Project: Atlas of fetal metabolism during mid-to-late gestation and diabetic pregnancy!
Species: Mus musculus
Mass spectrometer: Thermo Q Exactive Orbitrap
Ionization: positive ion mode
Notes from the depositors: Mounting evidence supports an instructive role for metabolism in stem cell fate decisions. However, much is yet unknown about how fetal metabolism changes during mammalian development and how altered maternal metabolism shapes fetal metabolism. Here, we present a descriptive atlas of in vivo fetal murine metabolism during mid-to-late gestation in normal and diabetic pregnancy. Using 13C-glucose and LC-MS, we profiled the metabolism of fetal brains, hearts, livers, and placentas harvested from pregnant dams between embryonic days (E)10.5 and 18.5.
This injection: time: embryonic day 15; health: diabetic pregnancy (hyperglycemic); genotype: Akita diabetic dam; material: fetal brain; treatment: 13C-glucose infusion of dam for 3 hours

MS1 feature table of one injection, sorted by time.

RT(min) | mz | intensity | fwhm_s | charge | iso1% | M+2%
11.71 | 563.974 | 2.7e4 | 28 | - | - | -
11.71 | 205.092 | 2.5e4 | 28 | - | - | -
11.71 | 218.149 | 2.1e4 | 31 | - | - | -
11.71 | 562.990 | 1.6e4 | 31 | - | - | -
11.71 | 585.956 | 1.3e4 | 21 | - | - | -
11.71 | 281.086 | 8.1e3 | 17 | - | - | -
11.71 | 150.026 | 6.7e3 | 58 | - | - | -
11.71 | 196.117 | 6.5e3 | 52 | - | - | -
11.71 | 213.130 | 4.9e3 | 28 | - | - | -
11.78 | 161.121 | 2.8e4 | 24 | - | - | -
11.78 | 545.979 | 2.8e4 | 28 | - | - | -
11.78 | 161.106 | 2.7e4 | 17 | - | - | -
11.78 | 144.101 | 2.6e4 | 55 | - | - | -
11.78 | 137.983 | 2.5e4 | 83 | - | - | -
11.78 | 162.125 | 2.1e4 | 24 | - | - | -
11.78 | 161.133 | 1.5e4 | 17 | - | - | -
11.78 | 586.991 | 1.5e4 | 24 | - | - | -
11.78 | 567.960 | 9.5e3 | 24 | - | - | -
11.78 | 581.001 | 9.1e3 | 28 | - | - | -
11.78 | 710.216 | 8.9e3 | 21 | - | - | -
11.78 | 116.107 | 8.5e3 | 55 | - | - | -
11.78 | 193.001 | 7.8e3 | 66 | - | - | -
11.78 | 205.117 | 7.7e3 | 48 | - | - | -
11.78 | 146.117 | 7.2e3 | 59 | - | - | -
11.78 | 286.200 | 7.0e3 | 52 | - | - | -
11.78 | 346.980 | 5.4e3 | 28 | - | - | -
11.83 | 164.929 | 4.0e4 | 83 | - | - | -
11.83 | 203.006 | 2.3e4 | 86 | - | - | -
11.83 | 217.949 | 1.8e4 | 86 | - | - | -
11.83 | 188.138 | 1.3e4 | 21 | - | - | -
11.83 | 242.998 | 1.0e4 | 73 | - | - | -
11.83 | 239.931 | 8.2e3 | 66 | - | - | -
11.83 | 375.936 | 6.2e3 | 52 | - | - | -
11.83 | 215.075 | 6.1e3 | 66 | - | - | -
11.89 | 375.994 | 1.5e4 | 17 | - | - | -
11.89 | 254.160 | 8.5e3 | 38 | - | - | -
11.89 | 115.075 | 5.9e3 | 31 | - | - | -
11.89 | 204.086 | 5.4e3 | 38 | - | - | -
11.89 | 400.885 | 5.3e3 | 24 | - | - | -
11.89 | 118.050 | 5.2e3 | 24 | - | - | -
11.95 | 207.133 | 2.3e5 | 28 | 1 | 8 | -
11.95 | 142.947 | 8.4e4 | 86 | - | - | -
11.95 | 122.006 | 2.2e4 | 83 | - | - | -
11.95 | 354.034 | 1.2e4 | 83 | - | - | -
11.95 | 157.028 | 9.2e3 | 106 | - | - | -
11.95 | 96.957 | 7.4e3 | 63 | - | - | -
11.95 | 260.009 | 7.1e3 | 66 | - | - | -
11.95 | 351.935 | 6.5e3 | 45 | - | - | -
11.95 | 190.956 | 5.8e3 | 24 | - | - | -
11.95 | 198.006 | 5.7e3 | 17 | - | - | -
12.00 | 325.158 | 7.9e4 | 28 | 1 | 12 | -
12.00 | 168.945 | 2.1e4 | 66 | - | - | -
12.00 | 203.955 | 1.6e4 | 59 | - | - | -
12.00 | 201.972 | 1.2e4 | 73 | - | - | -
12.00 | 162.906 | 1.2e4 | 35 | - | - | -
12.00 | 405.197 | 1.1e4 | 73 | - | - | -
12.00 | 297.959 | 1.0e4 | 73 | - | - | -
12.00 | 203.052 | 1.0e4 | 73 | - | - | -
12.00 | 160.107 | 8.8e3 | 119 | - | - | -
12.00 | 186.911 | 8.4e3 | 59 | - | - | -
12.00 | 184.888 | 8.1e3 | 28 | - | - | -
12.00 | 166.974 | 7.6e3 | 66 | - | - | -
12.00 | 487.210 | 7.3e3 | 18 | - | - | -
12.00 | 251.977 | 7.0e3 | 34 | - | - | -
12.00 | 322.908 | 6.5e3 | 14 | - | - | -
12.00 | 226.935 | 5.9e3 | 14 | - | - | -
12.00 | 319.159 | 5.8e3 | 21 | - | - | -
12.06 | 128.953 | 5.9e4 | 76 | - | - | -
12.06 | 261.119 | 4.2e4 | 62 | - | - | -
12.06 | 144.927 | 2.7e4 | 76 | - | - | -
12.06 | 256.057 | 2.5e4 | 76 | - | - | -
12.06 | 120.972 | 1.9e4 | 69 | - | - | -
12.06 | 347.140 | 1.7e4 | 28 | - | - | -
12.06 | 162.928 | 1.6e4 | 69 | - | - | -
12.06 | 223.953 | 1.3e4 | 66 | - | - | -
12.06 | 212.032 | 1.2e4 | 70 | - | - | -
12.06 | 277.093 | 1.0e4 | 59 | - | - | -
12.06 | 274.174 | 1.0e4 | 66 | - | - | -
12.06 | 273.958 | 8.8e3 | 55 | - | - | -
12.06 | 290.033 | 8.7e3 | 63 | - | - | -
12.06 | 222.920 | 8.5e3 | 59 | - | - | -
12.06 | 219.982 | 7.8e3 | 55 | - | - | -
12.06 | 432.884 | 6.0e3 | 24 | - | - | -
12.06 | 171.120 | 5.4e3 | 21 | - | - | -
12.06 | 118.082 | 4.9e3 | 24 | - | - | -
12.12 | 193.094 | 6.3e4 | 62 | - | - | -
12.12 | 209.068 | 3.3e4 | 34 | - | - | -
12.12 | 203.149 | 2.7e4 | 28 | - | - | -
12.12 | 202.921 | 1.9e4 | 59 | - | - | -
12.12 | 186.943 | 1.8e4 | 59 | - | - | -
12.12 | 792.143 | 1.4e4 | 17 | - | - | -
12.12 | 275.089 | 1.3e4 | 73 | - | - | -
12.12 | 163.032 | 1.2e4 | 66 | - | - | -
12.12 | 291.067 | 1.2e4 | 76 | - | - | -
12.12 | 274.055 | 1.1e4 | 66 | - | - | -
12.12 | 202.068 | 1.1e4 | 38 | - | - | -
12.12 | 221.016 | 7.0e3 | 41 | - | - | -
12.12 | 216.158 | 5.9e3 | 31 | - | - | -
12.12 | 211.168 | 5.8e3 | 14 | - | - | -
12.17 | 685.140 | 4.3e4 | 17 | 1 | 33 | -
12.17 | 707.122 | 1.3e4 | 14 | - | - | -
12.17 | 178.985 | 8.1e3 | 90 | - | - | -
12.17 | 169.085 | 6.1e3 | 42 | - | - | -
12.17 | 222.111 | 4.4e3 | 14 | - | - | -
12.23 | 235.079 | 3.9e4 | 484 | - | - | -
12.23 | 147.168 | 7.5e3 | 28 | - | - | -
12.29 | 250.049 | 1.1e5 | 132 | 1 | 7 | 7
12.29 | 147.063 | 5.8e4 | 13 | - | - | -
12.29 | 84.081 | 5.5e4 | 13 | - | - | -
12.29 | 209.074 | 4.5e4 | 17 | - | - | -
12.29 | 231.068 | 4.1e4 | 20 | - | - | -
12.29 | 289.052 | 3.6e4 | 13 | - | - | -
12.29 | 212.072 | 3.1e4 | 38 | - | - | -
12.29 | 236.072 | 2.9e4 | 487 | - | - | -
12.29 | 266.077 | 2.8e4 | 13 | - | - | -
12.29 | 168.122 | 1.6e4 | 221 | - | - | -
12.29 | 225.051 | 1.4e4 | 13 | - | - | -
12.29 | 216.065 | 1.2e4 | 93 | - | - | -
12.29 | 445.162 | 8.9e3 | 21 | - | - | -
12.29 | 198.000 | 8.7e3 | 83 | - | - | -
12.29 | 200.127 | 8.3e3 | 113 | - | - | -
12.29 | 214.179 | 6.3e3 | 59 | - | - | -
12.35 | 147.094 | 1.9e5 | 27 | - | - | -
12.35 | 212.125 | 1.2e5 | 37 | - | - | -
12.35 | 315.198 | 9.3e4 | 13 | - | - | -
12.35 | 185.068 | 6.7e4 | 17 | - | - | -
12.35 | 337.180 | 5.5e4 | 13 | - | - | -
12.35 | 315.186 | 4.1e4 | 17 | - | - | -
12.35 | 359.162 | 4.1e4 | 13 | - | - | -
12.35 | 251.133 | 3.9e4 | 20 | - | - | -
12.35 | 267.111 | 3.7e4 | 20 | - | - | -
12.35 | 210.107 | 3.1e4 | 43 | - | - | -
12.35 | 399.142 | 3.1e4 | 122 | - | - | -
12.35 | 267.070 | 2.9e4 | 13 | - | - | -
12.35 | 226.085 | 2.8e4 | 40 | - | - | -
12.35 | 423.180 | 2.7e4 | 46 | - | - | -
12.35 | 337.168 | 2.4e4 | 13 | - | - | -
12.35 | 207.050 | 2.3e4 | 13 | - | - | -
12.35 | 207.091 | 1.8e4 | 40 | - | - | -
12.35 | 285.067 | 1.5e4 | 13 | - | - | -
12.35 | 72.081 | 1.2e4 | 34 | - | - | -
12.35 | 153.090 | 6.9e3 | 109 | - | - | -
12.40 | 147.131 | 2.3e5 | 20 | 1 | 6 | -
12.40 | 147.159 | 1.1e5 | 23 | - | - | -
12.40 | 147.117 | 1.0e5 | 30 | - | - | -
12.40 | 512.145 | 7.4e4 | 33 | 1 | 22 | -
12.40 | 147.120 | 6.1e4 | 30 | - | - | -
12.40 | 147.137 | 4.9e4 | 20 | - | - | -
12.40 | 147.103 | 4.7e4 | 26 | - | - | -
12.40 | 340.188 | 3.7e4 | 20 | - | - | -
12.40 | 317.216 | 3.7e4 | 17 | - | - | -
12.40 | 212.138 | 3.2e4 | 83 | - | - | -
12.40 | 212.065 | 2.5e4 | 27 | - | - | -
12.40 | 331.163 | 2.3e4 | 13 | - | - | -
12.40 | 130.101 | 1.3e4 | 20 | - | - | -
12.40 | 212.068 | 1.1e4 | 23 | - | - | -
12.40 | 225.089 | 1.1e4 | 30 | - | - | -
12.45 | 490.162 | 1.7e5 | 26 | 1 | 19 | -
12.45 | 191.102 | 1.5e5 | 23 | 1 | 12 | -
12.45 | 129.102 | 7.8e4 | 23 | - | - | -
12.45 | 204.133 | 4.3e4 | 23 | - | - | -
12.45 | 385.242 | 3.4e4 | 23 | - | - | -
12.45 | 212.073 | 3.4e4 | 33 | - | - | -
12.45 | 506.126 | 3.1e4 | 29 | - | - | -
12.45 | 260.170 | 2.5e4 | 23 | - | - | -
12.45 | 212.117 | 2.5e4 | 17 | - | - | -
12.45 | 212.340 | 1.4e4 | 63 | - | - | -
12.45 | 638.243 | 1.0e4 | 17 | - | - | -
12.45 | 274.272 | 7.3e3 | 166 | - | - | -
12.51 | 147.064 | 1.3e5 | 20 | - | - | -
12.51 | 147.129 | 1.1e5 | 20 | 1 | 13 | -
12.51 | 212.104 | 1.0e5 | 43 | - | - | -
12.51 | 286.054 | 9.3e4 | 20 | - | - | -
12.51 | 194.044 | 9.0e4 | 20 | - | - | -
12.51 | 213.093 | 8.2e4 | 66 | - | - | -
12.51 | 322.134 | 4.5e4 | 20 | - | - | -
12.51 | 811.226 | 4.2e4 | 17 | - | - | -
12.51 | 147.136 | 4.0e4 | 23 | - | - | -
12.51 | 212.077 | 2.9e4 | 16 | - | - | -
12.51 | 212.135 | 2.9e4 | 43 | - | - | -
12.51 | 147.127 | 2.4e4 | 33 | - | - | -
12.51 | 833.209 | 2.3e4 | 23 | - | - | -
12.51 | 143.081 | 2.0e4 | 179 | - | - | -
12.51 | 827.194 | 1.9e4 | 17 | - | - | -
12.51 | 146.969 | 1.9e4 | 30 | - | - | -
12.51 | 244.189 | 1.8e4 | 332 | - | - | -
12.51 | 432.254 | 1.4e4 | 17 | - | - | -
12.51 | 130.070 | 1.4e4 | 20 | - | - | -
12.51 | 470.268 | 1.3e4 | 13 | - | - | -
12.51 | 211.848 | 1.2e4 | 60 | - | - | -
12.51 | 87.007 | 1.2e4 | 13 | - | - | -
12.51 | 177.054 | 1.2e4 | 341 | - | - | -
12.51 | 166.049 | 1.2e4 | 33 | - | - | -
12.51 | 354.283 | 1.1e4 | 177 | - | - | -
12.51 | 415.208 | 9.9e3 | 37 | - | - | -
12.51 | 173.128 | 9.7e3 | 129 | - | - | -
12.51 | 217.081 | 9.4e3 | 245 | - | - | -
12.51 | 264.158 | 9.3e3 | 295 | - | - | -
12.51 | 171.088 | 8.5e3 | 85 | - | - | -
12.51 | 314.177 | 8.3e3 | 82 | - | - | -
